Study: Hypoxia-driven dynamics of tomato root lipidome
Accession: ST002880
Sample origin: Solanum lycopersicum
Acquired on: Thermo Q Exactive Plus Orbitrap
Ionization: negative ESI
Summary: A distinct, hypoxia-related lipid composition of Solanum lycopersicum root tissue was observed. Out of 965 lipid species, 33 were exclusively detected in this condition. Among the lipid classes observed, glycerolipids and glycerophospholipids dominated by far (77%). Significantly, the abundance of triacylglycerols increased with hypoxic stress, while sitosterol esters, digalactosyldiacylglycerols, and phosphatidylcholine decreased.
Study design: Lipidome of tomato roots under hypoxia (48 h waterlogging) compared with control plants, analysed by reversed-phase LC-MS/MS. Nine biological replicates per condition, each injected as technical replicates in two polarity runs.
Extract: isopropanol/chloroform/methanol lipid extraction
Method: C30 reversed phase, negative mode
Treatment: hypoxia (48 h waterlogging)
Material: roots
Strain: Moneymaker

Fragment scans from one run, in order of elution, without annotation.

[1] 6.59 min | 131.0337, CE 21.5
S, >50%: [99.924,113.925]
M, 10-50%: [87.044,131.034]
W, <10%: [72.096,78.929,85.064]

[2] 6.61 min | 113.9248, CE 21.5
S, >50%: [113.925]
M, 10-50%: [68.994,69.998]
W, <10%: [57.908,97.930]

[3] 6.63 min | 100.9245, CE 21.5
S, >50%: [100.924]
W, <10%: [70.432]

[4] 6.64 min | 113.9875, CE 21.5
S, >50%: [68.994,69.998]
M, 10-50%: [97.930,113.988]

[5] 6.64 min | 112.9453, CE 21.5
S, >50%: [68.994]

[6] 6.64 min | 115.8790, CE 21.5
S, >50%: [99.924]
W, <10%: [115.879]

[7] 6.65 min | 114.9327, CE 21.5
S, >50%: [99.924,114.933]
M, 10-50%: [68.994]
W, <10%: [97.930]

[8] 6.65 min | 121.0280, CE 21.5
S, >50%: [121.028]
W, <10%: [72.058,99.896,100.924,101.938]

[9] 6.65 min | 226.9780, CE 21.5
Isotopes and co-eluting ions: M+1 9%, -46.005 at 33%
S, >50%: [112.984]
W, <10%: [57.013,68.994,76.005,123.905,131.130,137.830,145.956]

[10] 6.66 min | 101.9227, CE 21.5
S, >50%: [99.924]
M, 10-50%: [101.923]

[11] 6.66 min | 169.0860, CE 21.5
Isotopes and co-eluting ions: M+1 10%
S, >50%: [125.096]
M, 10-50%: [100.980,169.086]
W, <10%: [53.006,111.888]

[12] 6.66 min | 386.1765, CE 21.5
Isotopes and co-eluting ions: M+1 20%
S, >50%: [99.924,115.919]
M, 10-50%: [56.907,100.932,116.927,144.921,266.905]
